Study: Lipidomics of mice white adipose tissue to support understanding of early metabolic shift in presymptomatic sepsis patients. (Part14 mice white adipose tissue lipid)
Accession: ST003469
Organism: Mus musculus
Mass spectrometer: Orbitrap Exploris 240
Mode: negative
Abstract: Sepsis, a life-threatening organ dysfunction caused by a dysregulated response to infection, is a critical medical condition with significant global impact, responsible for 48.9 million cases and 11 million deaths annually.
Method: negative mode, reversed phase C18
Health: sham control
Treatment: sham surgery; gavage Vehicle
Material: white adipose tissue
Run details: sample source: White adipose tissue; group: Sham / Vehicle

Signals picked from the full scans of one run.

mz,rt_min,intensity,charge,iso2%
595.101,4.03,1.5e7,1,40
655.159,4.10,1.8e6,1,41
223.028,4.11,2.6e6,-,-
297.047,4.11,1.4e6,-,-
671.099,4.34,1.6e7,1,46
558.174,4.37,3.7e6,1,96
568.203,4.37,1.8e6,1,54
487.344,4.37,1.4e6,1,-
803.105,4.38,1.6e6,1,60
743.139,4.39,2.3e7,1,59
860.066,4.41,1.4e6,1,63
875.142,4.43,1.3e6,1,73
755.096,4.45,5.4e6,1,43
774.021,4.45,4.2e6,1,80
763.992,4.45,3.3e6,1,104
784.050,4.45,1.7e6,1,43
564.344,4.50,1.5e6,1,7
206.973,4.54,3.1e6,1,2
758.497,4.67,2.6e6,1,12
892.084,4.72,6.6e6,1,-
882.055,4.72,5.1e6,1,-
886.051,4.72,3.3e6,1,-
875.158,4.73,7.5e6,-,-
690.450,4.74,2.4e6,1,13
820.186,4.74,1.8e6,1,61
803.196,4.75,9.4e7,1,62
223.028,4.75,2.7e7,-,-
313.078,4.75,1.4e7,1,13
387.097,4.75,8.8e6,1,18
224.027,4.75,3.5e6,1,10
903.114,4.75,3.2e6,1,-
225.025,4.75,2.6e6,-,-
203.087,4.75,1.4e6,-,-
239.060,4.76,7.6e7,-,-
240.059,4.76,1.0e7,1,6
241.056,4.76,7.9e6,-,-
793.168,4.76,7.4e6,1,94
202.079,4.76,4.3e6,1,-
829.193,4.76,2.1e6,1,69
297.047,4.76,1.4e6,-,-
873.159,4.77,1.1e7,1,-
884.053,4.79,6.6e6,1,-
902.113,4.79,4.0e6,-,-
876.158,4.79,3.7e6,1,23
894.082,4.80,5.9e6,1,40
789.144,4.93,1.5e7,1,60
671.099,4.93,1.0e7,1,48
743.139,4.93,9.5e6,1,58
905.113,4.93,2.9e6,1,60
916.006,4.93,2.8e6,1,52
924.037,4.93,2.7e6,1,84
914.009,4.93,2.5e6,1,-
666.450,5.08,4.7e6,1,10
714.054,5.14,3.6e6,1,72
724.083,5.14,2.3e6,1,36
563.130,5.14,1.6e6,1,34
695.130,5.15,2.9e6,1,37
704.026,5.15,1.4e6,1,93
716.466,5.22,2.3e6,1,13
743.139,5.29,9.6e7,1,59
857.131,5.29,7.6e6,1,54
806.134,5.29,6.3e6,1,56
202.079,5.29,2.8e6,1,-
789.144,5.29,2.4e6,1,53
870.001,5.29,1.7e6,1,61
779.115,5.30,6.1e6,1,93
860.116,5.30,2.0e6,-,-
878.032,5.31,5.3e6,1,82
888.061,5.31,2.9e6,1,65
861.103,5.31,1.9e6,1,25
868.003,5.31,1.4e6,1,-
893.155,5.42,4.2e6,1,76
813.174,5.42,3.1e6,1,43
832.099,5.42,3.1e6,1,81
824.068,5.42,2.9e6,1,43
822.070,5.42,2.6e6,1,-
857.518,5.51,6.8e6,1,14
789.144,5.54,1.6e6,1,49
743.139,5.55,3.5e7,1,60
857.131,5.55,1.9e6,1,-
888.061,5.55,1.7e6,1,60
806.136,5.55,1.6e6,1,58
779.115,5.55,1.6e6,1,88
878.032,5.55,1.4e6,1,89
692.466,5.59,5.3e6,1,12
893.155,5.66,4.6e6,1,73
883.533,5.68,3.0e6,1,16
206.973,5.68,3.0e6,-,-
824.544,5.71,1.8e6,1,14
893.155,5.82,6.9e6,1,77
803.105,5.82,2.6e6,1,64
1007.148,5.82,1.4e6,1,89
789.144,5.95,1.4e7,1,59
743.139,5.95,1.4e7,1,58
800.544,5.95,1.5e6,1,15
857.131,5.96,5.2e6,1,52
878.032,5.96,4.3e6,1,83
779.116,5.96,2.8e6,1,94
860.111,5.96,1.8e6,-,-
888.061,5.96,1.6e6,1,63
861.103,5.96,1.6e6,1,24
870.001,5.97,2.0e6,1,57
806.135,5.97,1.9e6,1,55
868.003,5.97,1.8e6,1,-
864.071,6.05,1.4e6,1,78
797.165,6.06,3.6e6,1,44
824.544,6.06,2.8e6,1,17
850.560,6.07,2.2e6,1,18
729.178,6.09,4.5e7,1,50
966.103,6.09,6.9e6,-,-
968.101,6.09,6.4e6,-,-
611.133,6.09,4.5e6,1,41
957.074,6.09,3.3e6,-,-
521.083,6.10,6.4e6,1,31
593.122,6.10,1.5e6,-,-
774.529,6.11,4.0e6,1,12
877.215,6.14,1.1e8,1,70
313.078,6.14,3.0e7,1,13
240.059,6.14,8.7e6,1,6
241.056,6.14,7.2e6,-,-
387.097,6.14,3.4e6,1,19
225.025,6.14,2.9e6,-,-
763.562,6.14,2.8e6,1,10
903.211,6.14,2.1e6,1,62
203.087,6.14,1.7e6,-,-
239.060,6.16,6.8e7,-,-
223.028,6.16,2.9e7,-,-
947.177,6.16,1.1e7,1,72
867.186,6.16,6.2e6,1,98
976.132,6.16,5.3e6,1,-
202.079,6.16,4.5e6,1,-
224.027,6.16,4.2e6,-,-
297.047,6.16,3.3e6,1,15
979.132,6.16,1.9e6,1,-
894.154,6.16,1.6e6,1,-
894.205,6.17,2.4e6,1,64
893.155,6.17,1.8e6,-,-
782.534,6.17,1.3e6,1,-
958.072,6.19,5.1e6,1,51
969.101,6.19,4.2e6,1,32
978.131,6.19,3.4e6,-,-
967.103,6.20,5.8e6,-,-
956.073,6.20,4.1e6,-,-
718.481,6.21,6.5e6,1,13
828.094,6.28,4.7e6,1,52
729.178,6.29,1.2e8,1,53
593.122,6.29,5.0e7,1,40
818.065,6.29,6.3e6,1,77
521.083,6.29,4.1e6,1,34
611.132,6.29,3.1e6,1,35
808.036,6.29,2.6e6,1,84
800.544,6.29,2.0e6,1,13
683.172,6.30,2.2e7,1,51
797.165,6.30,8.9e6,1,36
719.149,6.30,8.2e6,1,91
746.167,6.30,4.6e6,1,48
799.142,6.31,2.5e6,-,-
800.145,6.31,2.4e6,1,38
826.560,6.32,1.7e6,1,19
817.157,6.34,2.5e6,-,-
570.474,6.35,2.5e6,1,9
818.158,6.35,2.1e6,1,-
727.108,6.35,1.6e6,1,68
818.066,6.50,1.0e7,1,74
799.142,6.50,7.3e6,1,55
810.035,6.51,2.8e6,1,42
808.037,6.51,2.5e6,1,-
828.094,6.52,1.2e7,1,48
719.149,6.52,8.5e6,1,86
797.165,6.52,7.7e6,1,-
746.168,6.52,5.3e6,1,50
755.174,6.52,2.5e6,1,46
740.546,6.54,2.3e6,1,-
800.544,6.55,6.4e6,1,14
730.178,6.55,3.9e6,-,-
203.087,6.55,2.7e6,-,-
593.122,6.56,4.3e8,1,43
683.172,6.56,6.8e7,1,49
639.127,6.56,1.5e7,1,39
202.079,6.56,8.4e6,1,-
731.176,6.56,3.6e6,-,-
521.082,6.56,3.3e6,1,32
546.189,6.60,7.0e6,1,95
644.466,6.60,1.8e6,1,-
206.973,6.61,1.2e7,1,-
591.329,6.61,2.3e6,1,-
550.183,6.61,2.0e6,1,-
221.025,6.61,1.6e6,-,-
556.218,6.62,7.4e6,1,60
547.322,6.62,3.1e6,1,8
600.225,6.62,2.0e6,1,61
566.247,6.62,1.4e6,1,32
249.978,6.63,2.3e6,1,-
610.254,6.63,2.0e6,1,36
235.926,6.63,1.9e6,1,-
531.350,6.63,1.5e6,1,-
239.949,6.63,1.4e6,-,-
311.169,6.63,1.3e6,1,-
613.480,6.64,1.5e6,1,-
596.489,6.64,1.4e6,1,9
